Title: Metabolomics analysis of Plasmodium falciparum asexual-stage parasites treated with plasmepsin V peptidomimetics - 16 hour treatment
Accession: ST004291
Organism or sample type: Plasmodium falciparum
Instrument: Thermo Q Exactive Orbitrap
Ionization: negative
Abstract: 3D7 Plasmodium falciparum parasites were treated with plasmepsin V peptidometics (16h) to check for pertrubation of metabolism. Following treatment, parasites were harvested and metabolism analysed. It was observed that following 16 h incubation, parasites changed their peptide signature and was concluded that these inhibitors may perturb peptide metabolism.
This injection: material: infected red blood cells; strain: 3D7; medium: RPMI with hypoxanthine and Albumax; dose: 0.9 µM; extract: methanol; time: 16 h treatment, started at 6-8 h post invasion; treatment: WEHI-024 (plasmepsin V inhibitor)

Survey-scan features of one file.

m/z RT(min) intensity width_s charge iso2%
122.958 6.12 1.3e5 9 - -
833.516 6.12 8.3e4 6 - -
193.124 6.12 7.4e4 5 - -
601.807 6.14 1.9e5 9 - -
705.799 6.14 9.7e4 22 - -
227.202 6.15 8.1e4 25 - -
897.712 6.17 2.3e5 7 - -
188.907 6.19 1.6e5 5 - -
495.841 6.19 1.2e5 13 - -
122.958 6.19 1.2e5 16 - -
228.889 6.19 1.1e5 5 - -
652.790 6.19 1.0e5 7 - -
901.704 6.19 9.3e4 11 - -
100.973 6.19 8.3e4 9 - -
339.200 6.19 7.6e4 12 - -
957.657 6.20 1.7e5 101 - -
663.807 6.20 1.1e5 11 - -
960.673 6.20 7.8e4 8 - -
686.782 6.22 7.1e4 8 - -
122.977 6.23 1.3e5 12 - -
557.842 6.23 9.7e4 22 - -
250.037 6.23 6.5e4 40 - -
129.017 6.25 1.5e5 54 - -
789.552 6.25 1.2e5 7 - -
228.976 6.25 1.2e5 9 - -
122.953 6.25 1.0e5 12 - -
165.019 6.25 9.8e4 18 - -
122.985 6.25 9.0e4 11 - -
666.281 6.26 1.3e5 15 - -
848.667 6.26 1.2e5 34 - -
833.745 6.26 9.4e4 18 - -
716.792 6.26 9.3e4 10 - -
800.772 6.26 8.4e4 13 - -
888.692 6.26 8.1e4 19 - -
825.226 6.26 7.3e4 7 - -
537.833 6.28 1.6e5 11 - -
188.905 6.28 1.6e5 7 - -
767.417 6.28 1.4e5 17 - -
100.996 6.28 9.3e4 8 - -
334.963 6.28 6.9e4 10 - -
85.027 6.30 1.8e5 53 - -
121.030 6.31 3.3e5 95 - -
696.778 6.31 2.0e5 25 - -
188.911 6.31 1.9e5 10 - -
789.406 6.31 1.7e5 13 - -
228.894 6.31 1.5e5 10 - -
958.662 6.31 9.8e4 20 - -
792.246 6.31 9.5e4 22 - -
100.975 6.31 8.7e4 13 - -
966.015 6.31 8.7e4 4 - -
294.848 6.31 8.5e4 9 - -
699.499 6.31 8.1e4 18 - -
838.560 6.31 7.4e4 18 - -
206.918 6.31 7.0e4 10 - -
872.667 6.31 6.5e4 10 - -
760.755 6.33 1.4e5 27 - -
707.772 6.33 1.2e5 5 - -
889.701 6.33 1.0e5 7 - -
895.654 6.33 9.9e4 8 - -
323.906 6.33 7.6e4 7 - -
979.637 6.33 5.4e4 17 - -
866.719 6.36 8.2e4 9 - -
726.583 6.36 7.1e4 19 - -
772.248 6.38 1.1e5 5 - -
861.674 6.38 1.0e5 13 - -
172.134 6.39 1.5e5 26 - -
228.970 6.39 1.3e5 8 - -
122.983 6.39 1.1e5 8 - -
895.369 6.39 8.7e4 13 - -
294.959 6.39 6.4e4 4 - -
228.887 6.39 5.8e4 7 - -
294.859 6.42 5.2e4 6 - -
732.093 6.44 1.7e5 13 - -
950.692 6.44 1.7e5 15 - -
122.977 6.44 1.2e5 10 - -
833.517 6.44 6.7e4 12 - -
959.671 6.45 1.2e5 29 - -
91.639 6.45 9.4e4 38 - -
701.516 6.45 9.1e4 11 - -
860.049 6.49 1.5e5 7 - -
357.908 6.49 7.0e4 17 - -
188.911 6.50 7.4e4 5 - -
504.860 6.50 6.8e4 11 - -
828.537 6.50 6.2e4 7 - -
163.963 6.50 6.1e4 14 - -
146.980 6.52 1.1e5 9 - -
334.918 6.52 6.0e4 9 - -
442.864 6.53 1.7e5 73 - -
855.727 6.53 1.1e5 19 - -
274.926 6.53 7.8e4 8 - -
325.904 6.53 7.1e4 7 - -
580.315 6.55 1.4e5 9 - -
705.798 6.55 1.1e5 8 - -
716.791 6.55 1.1e5 12 - -
886.728 6.55 9.6e4 13 - -
700.531 6.55 6.1e4 8 - -
802.743 6.57 2.7e5 101 - -
694.809 6.57 1.3e5 4 - -
122.958 6.57 1.2e5 8 - -
100.979 6.57 1.0e5 8 - -
206.930 6.57 9.5e4 11 - -
648.119 6.57 7.9e4 11 - -
825.229 6.57 7.5e4 16 - -
334.855 6.57 7.4e4 11 - -
613.300 6.58 1.4e5 13 - -
284.268 6.58 8.8e4 6 - -
188.962 6.58 8.4e4 11 - -
727.781 6.58 8.3e4 11 - -
686.281 6.60 9.9e4 17 - -
228.913 6.60 9.3e4 10 - -
887.689 6.60 8.4e4 7 1 -
249.079 6.60 7.6e4 12 - -
984.173 6.60 7.4e4 14 - -
877.706 6.61 2.8e5 116 1 -
621.816 6.61 2.3e5 8 - -
663.807 6.63 1.6e5 6 - -
119.050 6.63 8.8e4 10 - -
526.834 6.65 2.4e5 37 - -
188.906 6.65 8.7e4 11 - -
122.959 6.66 1.1e5 18 - -
719.264 6.68 1.4e5 7 - -
547.828 6.68 7.9e4 8 - -
188.968 6.69 1.4e5 9 - -
228.970 6.69 1.1e5 6 - -
122.984 6.69 8.9e4 9 - -
100.997 6.69 7.9e4 6 - -
294.959 6.69 6.2e4 5 - -
772.247 6.71 8.9e4 8 - -
228.901 6.71 7.8e4 11 - -
895.367 6.71 7.1e4 10 - -
193.123 6.71 6.8e4 8 - -
838.061 6.73 1.2e5 16 - -
100.979 6.73 8.6e4 10 - -
652.791 6.74 9.4e4 5 - -
860.050 6.76 1.3e5 4 - -
780.763 6.76 1.2e5 7 - -
228.895 6.76 1.2e5 10 - -
758.780 6.76 1.1e5 8 - -
673.484 6.76 1.0e5 18 - -
931.696 6.77 1.3e5 28 - -
560.317 6.77 1.1e5 12 - -
886.729 6.77 9.8e4 20 - -
91.639 6.77 8.5e4 16 - -
580.814 6.77 7.9e4 12 - -
722.515 6.77 6.0e4 7 - -
739.763 6.77 5.9e4 14 - -
707.771 6.79 1.4e5 13 - -
749.764 6.79 1.1e5 12 - -
630.834 6.79 6.7e4 7 - -
754.420 6.79 5.7e4 5 - -
526.835 6.81 2.2e5 10 - -
979.346 6.81 8.7e4 11 - -
250.037 6.81 6.1e4 6 - -
723.503 6.81 5.5e4 29 - -
876.692 6.82 3.4e5 121 - -
732.095 6.82 1.7e5 6 - -
613.299 6.82 1.3e5 12 - -
451.329 6.82 6.8e4 15 - -
188.972 6.84 1.2e5 18 - -
228.975 6.84 1.0e5 16 - -
235.170 6.84 8.8e4 20 - -
789.783 6.84 8.7e4 9 - -
122.985 6.84 8.3e4 6 - -
1116.644 6.84 8.2e4 8 - -
233.155 6.84 6.3e4 17 - -
686.781 6.84 6.2e4 12 - -
294.968 6.84 5.4e4 12 - -
248.582 6.85 1.8e5 29 - -
819.559 6.85 7.1e4 7 - -
800.773 6.87 9.7e4 33 - -
822.753 6.87 9.0e4 8 - -
633.298 6.87 7.4e4 8 - -
754.085 6.89 1.4e5 58 - -
739.262 6.89 9.9e4 8 - -
789.549 6.89 8.0e4 10 - -
800.507 6.89 7.9e4 10 - -
903.718 6.90 6.2e4 11 - -
193.123 6.90 6.0e4 13 - -
739.514 6.90 6.0e4 9 - -
103.413 6.90 5.7e4 84 - -
791.743 6.92 3.1e5 106 - -
847.542 6.92 6.4e4 13 - -
122.980 6.92 6.3e4 9 - -
250.145 6.92 5.3e4 19 - -
206.047 6.93 7.4e4 5 - -
738.114 6.93 6.3e4 19 - -
537.832 6.95 1.5e5 34 - -
228.913 6.95 1.0e5 8 - -
188.916 6.95 8.9e4 6 - -
667.423 6.95 6.9e4 7 - -
100.993 6.95 6.3e4 8 - -
674.799 6.97 1.8e5 10 - -
864.723 6.97 8.3e4 6 - -
548.826 6.97 6.4e4 90 - -
226.164 6.98 9.8e4 7 - -
866.722 6.98 8.8e4 13 - -
610.825 7.00 1.2e5 6 - -
747.791 7.00 1.1e5 12 - -
855.729 7.00 1.0e5 13 - -
122.958 7.00 9.7e4 14 - -
825.229 7.00 8.5e4 12 - -
844.728 7.01 2.6e5 92 1 -
228.908 7.01 1.3e5 33 - -
705.800 7.01 1.2e5 7 - -
100.974 7.01 1.1e5 12 - -
122.952 7.01 1.0e5 12 - -
1142.619 7.01 9.2e4 16 - -
91.639 7.01 9.0e4 26 - -
695.467 7.01 6.3e4 17 - -
142.982 7.01 6.2e4 19 - -
228.969 7.03 1.2e5 11 - -
557.843 7.03 1.1e5 4 - -
694.808 7.03 1.1e5 13 - -
122.982 7.03 9.3e4 8 - -
250.036 7.03 5.5e4 28 - -
983.674 7.05 1.8e5 60 - -
772.247 7.05 9.3e4 7 2 -
641.825 7.05 8.0e4 10 - -
241.574 7.05 7.5e4 16 - -
323.905 7.05 6.4e4 8 - -
966.015 7.05 5.8e4 8 - -
666.282 7.06 1.2e5 13 2 -
767.418 7.06 1.1e5 13 - -
864.733 7.06 8.4e4 13 - -
683.441 7.08 2.0e5 29 - -
663.806 7.08 1.3e5 17 - -
873.382 7.08 1.2e5 9 - -
1003.672 7.08 9.2e4 10 - -
833.744 7.08 7.5e4 7 - -
771.745 7.09 3.5e5 135 1 -
1036.656 7.09 3.4e5 106 - -
526.830 7.09 2.3e5 25 - -
739.262 7.09 9.1e4 14 - -
228.913 7.09 8.7e4 15 - -
235.170 7.09 8.4e4 10 - -
981.651 7.09 6.8e4 6 - -
654.789 7.11 3.3e5 68 - -
895.367 7.11 1.1e5 4 - -
789.549 7.11 6.0e4 4 - -
136.983 7.13 1.1e5 17 - -
813.736 7.13 1.0e5 9 - -
108.996 7.13 8.4e4 6 - -
122.958 7.13 7.7e4 14 - -
560.817 7.13 5.7e4 9 - -
749.764 7.14 1.3e5 16 - -
736.799 7.14 9.2e4 16 - -
185.112 7.14 6.4e4 19 - -
686.282 7.16 8.5e4 12 - -
227.202 7.16 8.5e4 10 - -
273.925 7.16 6.8e4 6 - -
1001.331 7.16 6.7e4 6 - -
504.860 7.19 1.0e5 5 - -
524.869 7.19 9.6e4 9 - -
739.513 7.19 7.9e4 10 - -
420.877 7.19 7.3e4 8 - -
526.836 7.21 2.5e5 13 - -
643.798 7.21 1.3e5 15 - -
580.315 7.21 1.0e5 5 - -
835.533 7.21 6.1e4 8 - -
1037.660 7.21 6.0e4 13 - -
1098.656 7.22 1.6e5 68 - -
85.027 7.22 1.0e5 8 - -
958.660 7.22 8.4e4 13 - -
326.188 7.24 1.1e5 8 - -
738.115 7.24 5.5e4 11 - -
256.236 7.26 9.9e4 16 - -
686.781 7.26 7.3e4 6 - -
580.815 7.26 7.2e4 9 - -
746.756 7.27 7.9e4 19 - -
903.719 7.27 6.2e4 15 - -
630.834 7.27 5.9e4 16 - -
178.096 7.27 5.2e4 10 - -
303.909 7.29 1.4e5 23 - -
862.679 7.29 6.6e4 9 - -
845.230 7.29 5.5e4 8 - -
526.831 7.30 2.1e5 19 - -
751.551 7.30 1.0e5 15 - -
652.817 7.30 6.6e4 11 - -
1116.640 7.30 6.4e4 17 - -
878.705 7.30 6.2e4 16 - -
100.978 7.30 6.1e4 18 - -
339.200 7.32 1.6e5 30 - -
311.169 7.34 3.5e5 51 - -
235.170 7.34 9.8e4 17 - -
220.147 7.34 8.4e4 17 - -
699.499 7.34 6.3e4 11 - -
323.906 7.34 5.4e4 13 - -
277.145 7.35 1.8e5 25 - -
848.667 7.35 1.2e5 25 1 -
188.906 7.35 1.1e5 17 - -
780.758 7.35 8.3e4 7 - -
228.889 7.35 8.0e4 9 - -
122.951 7.35 7.2e4 9 - -
889.703 7.35 5.9e4 18 - -
188.917 7.35 5.9e4 11 - -
832.512 7.35 5.9e4 11 - -
486.855 7.35 5.6e4 12 - -
774.547 7.35 5.4e4 35 - -
866.718 7.35 5.3e4 10 - -
199.170 7.37 1.3e5 67 - -
188.911 7.37 1.1e5 9 - -
284.268 7.37 1.0e5 29 - -
228.977 7.37 7.3e4 7 - -
122.977 7.37 6.2e4 11 - -
646.615 7.37 6.1e4 10 - -
233.155 7.37 5.5e4 8 - -
560.817 7.37 5.2e4 15 - -
325.184 7.39 3.2e5 42 - -
864.726 7.39 8.2e4 15 - -
91.639 7.39 7.6e4 15 - -
795.562 7.39 6.2e4 11 - -
243.197 7.39 5.9e4 9 - -
873.382 7.39 5.4e4 12 - -
786.535 7.39 5.3e4 6 - -
155.108 7.39 5.2e4 9 - -
178.051 7.40 2.1e5 21 - -
164.900 7.40 1.1e5 9 - -
236.105 7.40 9.4e4 15 - -
162.903 7.42 1.3e5 10 - -
758.764 7.42 8.6e4 16 - -
309.172 7.43 8.2e4 10 - -
844.573 7.43 5.4e4 13 - -
150.998 7.43 5.4e4 16 - -
135.971 7.43 5.3e4 12 - -
112.986 7.45 1.8e5 32 - -
171.139 7.45 1.5e5 33 - -
748.530 7.45 6.0e4 14 - -
297.153 7.47 1.1e5 26 - -
199.007 7.47 8.7e4 20 - -
460.328 7.47 6.2e4 11 - -
134.061 7.47 5.4e4 8 - -
211.134 7.47 5.2e4 8 - -
386.182 7.48 8.1e4 7 - -
265.147 7.48 5.6e4 21 - -
144.111 7.50 1.7e5 20 - -
979.637 7.50 6.9e4 13 - -
845.643 7.50 6.6e4 12 - -
749.541 7.50 5.8e4 15 - -
157.123 7.51 2.2e5 69 - -
129.092 7.51 9.6e4 12 - -
222.087 7.51 8.7e4 7 - -
182.989 7.51 8.3e4 7 - -
464.315 7.51 7.7e4 5 - -
328.156 7.51 6.9e4 4 - -
133.066 7.51 6.6e4 9 - -
241.217 7.51 5.6e4 10 - -
130.087 7.51 5.2e4 7 - -
151.015 7.53 2.9e5 108 - -
500.278 7.53 1.5e5 7 - -
582.341 7.53 1.4e5 8 - -
221.155 7.53 1.1e5 28 - -
404.761 7.53 9.9e4 4 - -
149.061 7.53 7.3e4 6 - -
860.614 7.53 7.2e4 4 - -
163.077 7.53 6.7e4 6 - -
281.140 7.53 6.0e4 14 - -
569.266 7.55 2.1e5 8 - -
171.012 7.55 8.7e4 6 - -
242.070 7.55 8.1e4 3 - -
185.155 7.55 6.1e4 3 - -
478.295 7.56 3.2e5 6 - -
227.129 7.56 3.1e5 7 - -
136.999 7.56 3.0e5 84 - -
220.049 7.56 2.2e5 5 - -
187.134 7.56 2.0e5 4 - -
239.140 7.56 1.7e5 31 - -
480.309 7.56 1.6e5 4 - -
611.404 7.56 1.5e5 6 - -
247.072 7.56 1.5e5 12 - -
214.145 7.56 1.5e5 5 - -
791.595 7.56 7.1e4 8 - -
131.071 7.58 3.4e5 5 - -
240.088 7.58 3.3e5 4 - -
524.299 7.58 3.2e5 5 - -
381.203 7.58 3.2e5 22 - -
234.065 7.58 3.0e5 6 - -
254.103 7.58 2.6e5 5 - -
566.385 7.58 2.4e5 5 - -
260.129 7.58 1.4e5 4 - -
217.108 7.58 1.3e5 7 - -
159.103 7.59 3.6e5 5 - -
823.482 7.59 3.5e5 5 - -
213.114 7.59 3.4e5 4 - -
173.118 7.59 2.1e5 7 - -
623.240 7.59 1.7e5 5 - -
207.150 7.59 1.5e5 5 - -
201.114 7.59 1.5e5 5 - -
112.833 7.59 1.5e5 4 - -
169.087 7.59 1.3e5 9 - -
255.087 7.59 1.0e5 8 - -
407.281 7.61 3.2e5 4 - -
173.082 7.61 1.4e5 5 - -
127.077 7.61 1.2e5 5 - -
145.087 7.61 1.2e5 11 - -
154.992 7.61 1.1e5 6 - -
380.257 7.62 3.1e5 5 - -
306.077 7.62 2.9e5 4 - -
297.066 7.62 2.6e5 6 - -
309.992 7.62 2.5e5 5 - -
378.241 7.62 2.2e5 4 - -
